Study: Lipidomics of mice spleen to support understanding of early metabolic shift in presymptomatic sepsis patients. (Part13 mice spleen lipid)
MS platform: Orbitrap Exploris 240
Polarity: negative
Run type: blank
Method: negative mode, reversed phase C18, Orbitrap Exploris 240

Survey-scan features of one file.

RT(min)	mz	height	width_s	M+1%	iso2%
13.36	333.938	3.8e4	9	-	-
13.36	524.849	3.8e4	18	-	-
13.36	323.900	3.7e4	16	-	-
13.36	1174.289	3.4e4	5	-	-
13.36	507.121	3.2e4	7	-	-
13.37	628.251	5.6e4	31	-	-
13.37	770.391	5.0e4	4	-	-
13.37	411.881	3.9e4	14	-	-
13.37	772.389	3.9e4	3	-	-
13.37	326.904	3.8e4	23	-	-
13.37	601.528	2.7e4	3	-	-
13.38	712.837	5.0e4	70	-	-
13.38	627.255	4.8e4	37	-	-
13.38	227.493	4.2e4	33	-	-
13.38	407.187	3.2e4	5	-	-
13.38	387.097	2.9e4	4	-	-
13.39	501.859	5.3e4	20	-	-
13.39	639.230	3.5e4	10	-	-
13.40	457.878	4.9e4	16	-	-
13.40	442.894	4.2e4	7	-	-
13.40	429.859	2.4e4	7	-	-
13.42	743.138	4.2e4	21	-	-
13.42	459.327	3.7e4	15	-	-
13.42	600.531	3.6e4	6	-	-
13.42	678.547	3.6e4	5	-	-
13.42	1181.126	3.5e4	12	-	-
13.42	803.197	2.9e4	18	-	-
13.42	343.893	2.8e4	5	-	-
13.43	203.060	4.0e4	21	-	-
13.43	1027.158	3.8e4	4	-	-
13.43	627.551	3.7e4	10	-	-
13.43	1173.291	3.5e4	5	-	-
13.43	491.830	2.9e4	17	-	-
13.44	566.835	5.0e4	14	-	-
13.44	275.824	4.9e4	13	-	-
13.44	240.059	4.8e4	11	-	-
13.44	225.799	3.6e4	16	-	-
13.44	358.860	3.1e4	14	-	-
13.44	279.857	3.0e4	6	-	-
13.44	241.883	2.8e4	7	-	-
13.45	370.886	3.8e4	14	-	-
13.45	284.898	3.5e4	12	-	-
13.46	250.981	5.4e4	8	-	-
13.46	362.873	3.5e4	55	-	-
13.46	305.900	3.3e4	49	-	-
13.46	592.836	3.2e4	33	-	-
13.46	691.536	3.2e4	8	-	-
13.46	462.116	3.1e4	12	-	-
13.46	454.134	3.1e4	17	-	-
13.46	204.957	2.5e4	4	-	-
13.46	342.051	2.3e4	10	-	-
13.47	525.866	2.5e4	50	-	-
13.47	262.892	2.5e4	28	-	-
13.48	730.178	3.6e4	45	-	-
13.48	356.910	3.1e4	6	-	-
13.48	303.913	2.9e4	6	-	-
13.49	208.936	3.8e4	15	-	-
13.49	329.085	3.4e4	7	-	-
13.49	624.801	3.0e4	11	-	-
13.49	473.851	2.7e4	9	-	-
13.49	387.876	2.6e4	5	-	-
13.50	420.068	5.5e4	25	-	-
13.50	296.890	3.5e4	13	-	-
13.50	1249.309	3.4e4	9	-	-
13.51	233.915	3.1e4	61	-	-
13.53	695.546	4.9e4	12	-	-
13.53	355.158	4.1e4	21	-	-
13.53	315.075	3.0e4	12	-	-
13.53	966.196	2.9e4	6	-	-
13.53	357.878	2.7e4	39	-	-
13.54	449.312	4.3e4	31	-	-
13.54	314.079	4.2e4	37	-	-
13.54	594.122	4.2e4	20	-	-
13.54	639.229	3.6e4	5	-	-
13.54	634.822	3.5e4	22	-	-
13.54	1338.196	3.2e4	5	-	-
13.54	274.960	3.2e4	9	-	-
13.54	546.183	2.7e4	5	-	-
13.55	530.866	4.9e4	24	-	-
13.55	951.234	4.4e4	9	-	-
13.55	219.863	3.4e4	47	-	-
13.55	227.967	2.8e4	8	-	-
13.55	281.950	2.5e4	4	-	-
13.55	290.873	2.5e4	18	-	-
13.56	1180.128	3.5e4	15	-	-
13.56	731.175	3.0e4	11	-	-
13.56	309.895	2.8e4	4	-	-
13.57	204.957	2.3e4	6	-	-
13.58	383.189	3.6e4	20	-	-
13.58	629.201	3.3e4	19	-	-
13.58	593.852	3.2e4	3	-	-
13.58	412.192	3.1e4	14	-	-
13.59	1121.141	5.3e4	3	-	-
13.59	462.879	4.6e4	33	-	-
13.59	631.819	3.5e4	58	-	-
13.59	455.862	2.5e4	15	-	-
13.60	702.810	3.3e4	36	-	-
13.60	236.929	3.2e4	67	-	-
13.60	660.824	3.0e4	37	-	-
13.61	227.493	2.8e4	42	-	-
13.61	461.159	2.5e4	16	-	-
13.61	204.980	2.5e4	70	-	-
13.62	1274.205	5.5e4	3	-	-
13.62	1275.154	4.4e4	4	-	-
13.62	507.121	4.1e4	11	-	-
13.62	1272.206	3.8e4	3	-	-
13.62	275.906	3.6e4	134	-	-
13.62	264.030	3.2e4	18	-	-
13.62	434.872	2.8e4	11	-	-
13.62	1319.275	2.7e4	5	-	-
13.64	1291.122	3.4e4	3	-	-
13.64	387.097	3.2e4	7	-	-
13.64	224.028	3.2e4	15	-	-
13.64	241.056	3.2e4	16	-	-
13.64	692.787	2.6e4	9	-	-
13.66	443.865	2.5e4	3	-	-
13.69	728.340	3.8e4	9	-	-
13.69	517.112	2.7e4	16	-	-
13.69	744.139	2.4e4	40	-	-
13.69	614.227	2.4e4	11	-	-
13.69	265.904	2.4e4	11	-	-
13.69	243.947	2.3e4	24	-	-
13.70	877.213	2.5e4	7	-	-
13.71	639.230	2.8e4	24	-	-
13.71	686.773	2.6e4	22	-	-
13.73	578.868	2.6e4	8	-	-
13.73	677.544	2.5e4	8	-	-
13.73	728.812	2.4e4	18	-	-
13.74	723.577	2.7e4	13	-	-
13.74	313.054	2.6e4	16	-	-
13.76	359.973	3.6e4	49	-	-
13.77	443.865	2.3e4	7	-	-
13.77	1319.272	2.3e4	10	-	-
13.78	342.051	2.5e4	42	-	-
13.79	550.798	2.5e4	53	-	-
13.79	469.000	2.3e4	18	-	-
13.80	320.886	3.0e4	20	-	-
13.80	677.813	2.3e4	5	-	-
13.81	222.811	3.0e4	80	-	-
13.81	805.622	2.4e4	15	-	-
13.82	227.967	2.3e4	24	-	-
13.83	381.858	2.7e4	27	-	-
13.84	770.797	2.8e4	6	-	-
13.85	298.156	2.9e4	34	-	-
13.87	309.895	3.0e4	36	-	-
13.87	709.562	2.5e4	41	-	-
13.88	360.857	2.4e4	12	-	-
13.89	724.802	2.4e4	13	-	-
13.90	278.828	2.7e4	69	-	-
13.90	322.872	2.7e4	34	-	-
13.90	527.447	2.7e4	7	-	-
13.90	225.025	2.6e4	71	-	-
13.90	293.884	2.5e4	6	-	-
13.90	356.910	2.3e4	24	-	-
13.90	655.158	2.3e4	34	-	-
13.91	625.802	2.5e4	24	-	-
13.91	691.262	2.4e4	10	72	-
13.91	520.838	2.3e4	11	-	-
13.92	721.413	2.7e4	5	-	-
13.94	1350.169	4.8e4	3	106	-
13.94	289.939	2.4e4	25	-	-
13.94	729.828	2.4e4	8	-	-
13.94	534.155	2.3e4	5	-	-
13.95	1315.295	5.1e4	5	-	-
13.95	1264.296	3.9e4	3	111	98
13.95	1364.140	3.7e4	3	-	-
13.95	1237.277	3.4e4	3	-	-
13.95	589.838	2.9e4	14	-	-
13.95	1346.221	2.8e4	4	101	-
13.95	259.897	2.8e4	27	-	-
13.95	1415.210	2.4e4	7	-	-
13.95	337.206	2.4e4	12	-	-
13.96	1400.186	2.4e4	7	-	-
13.96	315.075	2.4e4	16	-	-
13.96	667.514	2.3e4	6	-	-
13.98	568.835	2.4e4	5	-	-
13.99	1192.161	4.0e4	3	118	-
13.99	1184.134	2.6e4	4	-	-
14.00	1324.324	2.5e4	9	-	-
14.01	689.265	3.2e4	64	-	-
14.02	547.856	2.4e4	3	-	-
14.02	331.979	2.4e4	33	-	-
14.02	722.280	2.3e4	5	-	-
14.04	234.912	3.4e4	43	-	-
14.04	320.886	2.5e4	9	-	-
14.04	627.255	2.4e4	7	-	-
14.05	680.232	2.8e4	20	-	-
14.05	633.820	2.5e4	9	-	-
14.06	705.576	2.8e4	9	-	-
14.08	627.557	3.5e4	9	44	-
14.08	571.497	2.3e4	37	-	-
14.10	654.579	4.4e4	9	58	-
14.10	804.196	2.4e4	26	-	-
14.12	776.811	2.5e4	6	-	-
14.13	462.116	2.5e4	26	-	-
14.13	796.799	2.5e4	8	-	-
14.16	740.640	2.5e4	3	-	-
14.17	581.526	5.3e4	43	-	-
14.19	691.536	3.2e4	9	-	-
14.19	578.868	2.9e4	22	-	-
14.19	290.934	2.6e4	45	-	-
14.22	240.059	3.3e4	9	-	-
14.22	598.516	3.2e4	32	-	-
14.23	1390.315	5.1e4	4	-	-
14.23	1312.299	4.8e4	4	91	66
14.23	560.885	3.5e4	75	-	-
14.23	1424.194	2.9e4	5	-	-
14.23	306.937	2.9e4	17	-	-
14.24	1425.192	5.0e4	5	75	54
14.24	1340.315	2.6e4	3	99	-
14.25	272.959	2.9e4	42	-	-
14.25	848.811	2.5e4	22	-	-
14.25	723.577	2.4e4	18	-	-
14.27	364.939	2.4e4	9	-	-
14.28	351.941	4.5e4	115	-	-
14.29	768.399	2.7e4	4	-	-
14.29	479.869	2.3e4	13	-	-
14.30	766.400	3.0e4	9	-	-
14.30	625.803	2.8e4	27	-	-
14.30	656.814	2.6e4	53	-	-
14.33	1268.180	5.1e4	3	92	58
14.33	1266.184	3.4e4	3	67	-
14.33	547.856	2.4e4	6	-	-
14.33	262.892	2.3e4	7	-	-
14.34	461.159	2.4e4	31	-	-
14.34	557.816	2.3e4	17	-	-
14.36	728.812	2.7e4	39	-	-
14.37	581.563	5.3e4	3	33	-
14.37	720.281	2.6e4	44	-	-
14.39	765.624	5.6e4	8	52	-
14.39	754.656	3.6e4	6	-	-
14.40	677.544	4.0e4	22	-	-
14.40	469.912	3.3e4	9	-	-
14.40	564.148	2.9e4	3	-	-
14.40	659.825	2.4e4	23	-	-
14.42	693.789	2.6e4	9	-	-
14.44	358.860	3.0e4	63	-	-
14.45	698.292	2.8e4	65	-	-
14.45	367.892	2.3e4	24	-	-
14.46	679.367	3.1e4	50	-	-
14.46	728.640	3.1e4	5	-	-
14.47	1484.232	4.5e4	6	102	-
14.47	343.909	2.4e4	15	-	-
14.47	678.234	2.3e4	6	-	-
14.47	447.143	2.3e4	11	-	-
14.48	1465.319	5.1e4	5	140	-
14.48	591.836	2.6e4	13	-	-
14.48	804.196	2.4e4	14	-	-
14.50	306.937	2.8e4	96	-	-
14.50	657.826	2.6e4	15	-	-
14.50	353.200	2.4e4	12	-	-
14.50	356.910	2.3e4	8	-	-
14.53	517.112	3.1e4	37	-	-
14.53	400.783	2.6e4	19	-	-
14.54	780.824	3.3e4	51	-	-
14.54	774.807	2.5e4	9	-	-
14.54	274.960	2.4e4	17	-	-
14.55	655.158	2.5e4	24	-	-
14.56	443.865	2.5e4	33	-	-
14.57	691.263	3.0e4	36	-	-
14.57	734.828	2.7e4	37	-	-
14.57	365.140	2.5e4	30	-	-
14.61	627.805	3.1e4	33	-	-
14.61	1342.197	3.0e4	5	-	-
14.61	638.592	2.4e4	18	-	-
14.63	461.159	2.7e4	22	-	-
14.63	646.855	2.5e4	13	-	-
14.64	416.846	2.4e4	27	-	-
14.64	453.866	2.4e4	7	-	-
14.64	773.808	2.3e4	15	-	-
14.65	776.813	2.8e4	10	-	-
14.65	420.899	2.7e4	21	-	-
14.65	738.661	2.6e4	5	-	-
14.67	298.156	2.6e4	64	-	-
14.67	734.307	2.3e4	18	-	-
14.69	272.959	3.4e4	5	-	-
14.69	706.819	3.2e4	7	-	-
14.69	712.646	3.1e4	10	-	-
14.69	562.822	2.8e4	19	-	-
14.69	400.783	2.3e4	27	-	-
14.70	598.854	5.0e4	91	-	-
14.70	1469.366	4.3e4	6	121	-
14.70	326.946	2.4e4	15	-	-
14.70	720.281	2.3e4	13	-	-
14.71	387.875	3.5e4	14	-	-
14.71	462.116	2.3e4	51	-	-
14.73	742.657	2.6e4	5	-	-
14.75	265.904	2.4e4	33	-	-
14.75	655.158	2.4e4	4	-	-
14.76	618.786	3.6e4	13	-	-
14.76	627.558	2.6e4	3	-	-
14.76	756.373	2.3e4	13	-	-
14.77	660.824	3.0e4	50	-	-
14.77	228.963	2.4e4	23	-	-
14.78	344.997	2.3e4	5	-	-
14.79	491.830	2.3e4	35	-	-
14.80	794.432	3.6e4	3	-	-
14.80	399.927	2.7e4	7	-	-
14.80	699.805	2.7e4	33	-	-
14.80	497.846	2.3e4	39	-	-
14.81	793.655	4.1e4	11	54	-
14.83	361.889	2.4e4	5	-	-
14.84	254.917	4.9e4	155	-	-
14.84	619.223	2.4e4	30	-	-
14.85	637.833	3.3e4	15	-	-
14.85	295.955	2.6e4	94	-	-
14.86	1417.220	2.8e4	3	-	-
14.87	792.789	2.6e4	19	-	-
14.87	659.824	2.6e4	17	-	-
14.87	266.968	2.5e4	48	-	-
14.87	289.938	2.4e4	50	-	-
14.88	825.412	3.9e4	4	-	-
14.88	556.815	3.7e4	12	47	-
14.88	782.688	2.6e4	3	-	-
14.90	422.229	2.3e4	28	-	-
14.91	726.661	3.0e4	9	-	-
14.91	227.967	2.9e4	11	-	-
14.92	756.671	4.6e4	7	59	-
14.94	746.642	3.0e4	7	-	-
14.94	521.854	2.6e4	4	-	-
14.95	370.886	4.5e4	30	-	-
14.95	591.837	2.4e4	4	-	-
14.95	595.854	2.3e4	23	-	-
14.96	227.931	2.9e4	47	-	-
14.96	731.176	2.9e4	52	-	-
14.97	776.571	4.2e4	5	-	-
14.97	369.904	2.6e4	12	-	-
14.97	222.811	2.5e4	25	-	-
14.97	438.873	2.5e4	36	-	-
14.98	242.852	2.7e4	31	-	-
14.98	262.892	2.5e4	29	-	-
14.98	767.794	2.5e4	4	-	-
14.98	500.850	2.3e4	9	-	-
14.99	322.904	3.3e4	138	-	-
15.00	733.309	3.1e4	51	-	-
15.00	760.772	2.6e4	12	-	-
15.00	894.510	2.3e4	12	-	-
15.01	702.809	2.5e4	30	-	-
15.02	376.903	3.0e4	32	-	-
15.02	278.829	2.5e4	18	-	-
15.05	331.979	2.5e4	50	-	-
15.05	804.196	2.4e4	14	-	-
15.07	770.796	2.4e4	32	-	-
15.09	662.830	2.8e4	3	-	-
15.09	218.934	2.6e4	8	-	-
15.09	696.651	2.5e4	5	-	-
15.10	609.557	3.1e4	44	-	-
15.10	399.927	2.7e4	12	-	-
15.11	740.677	4.8e4	7	49	-
15.12	224.028	2.6e4	66	-	-
15.12	363.942	2.4e4	16	-	-
15.12	457.878	2.3e4	24	-	-
15.12	565.834	2.3e4	17	-	-
15.13	732.308	5.0e4	61	-	-
15.13	770.687	2.4e4	17	-	-
15.13	594.842	2.3e4	44	-	-
15.16	740.339	3.2e4	44	-	-
15.16	757.670	2.5e4	11	-	-
15.17	724.802	2.6e4	13	-	-
15.17	722.279	2.3e4	22	-	-
15.18	618.786	2.3e4	42	-	-
15.21	265.904	2.4e4	27	-	-
15.22	503.881	2.5e4	19	-	-
15.23	274.960	2.3e4	7	-	-
15.28	589.839	2.9e4	68	-	-
15.28	384.862	2.3e4	13	-	-
15.30	562.823	3.5e4	8	-	-
15.30	655.159	2.8e4	32	-	-
15.31	853.445	2.7e4	3	-	-
15.31	741.681	2.3e4	9	-	-
15.32	754.693	3.2e4	16	60	-
15.32	704.809	2.8e4	11	-	-
15.33	426.847	2.5e4	6	-	-
15.34	784.703	4.9e4	12	59	-
15.34	848.811	2.8e4	7	-	-
15.36	320.875	4.1e4	127	-	-
15.36	725.813	2.4e4	3	-	-
15.36	457.878	2.3e4	14	-	-
15.37	284.899	3.6e4	9	-	-
15.37	774.674	2.7e4	7	-	-
15.37	744.139	2.4e4	27	-	-
15.38	763.576	2.7e4	77	-	-
15.39	594.842	2.5e4	12	-	-
15.40	305.899	2.6e4	7	-	-
15.41	894.510	2.5e4	21	-	-
15.41	636.824	2.4e4	8	-	-
15.43	659.825	3.0e4	57	-	-
15.43	656.814	2.7e4	63	-	-
15.43	236.929	2.4e4	51	-	-
15.43	378.275	2.3e4	15	-	-
15.45	363.942	3.1e4	29	-	-
15.45	721.796	2.4e4	7	-	-
15.48	506.861	3.3e4	17	-	-
15.48	562.823	3.0e4	12	-	-
15.48	764.578	2.7e4	13	-	-
15.48	453.867	2.4e4	4	-	-
15.49	411.881	3.7e4	24	-	-
15.49	458.129	2.8e4	6	-	-
15.49	387.875	2.7e4	7	-	-
15.49	462.116	2.5e4	10	-	-
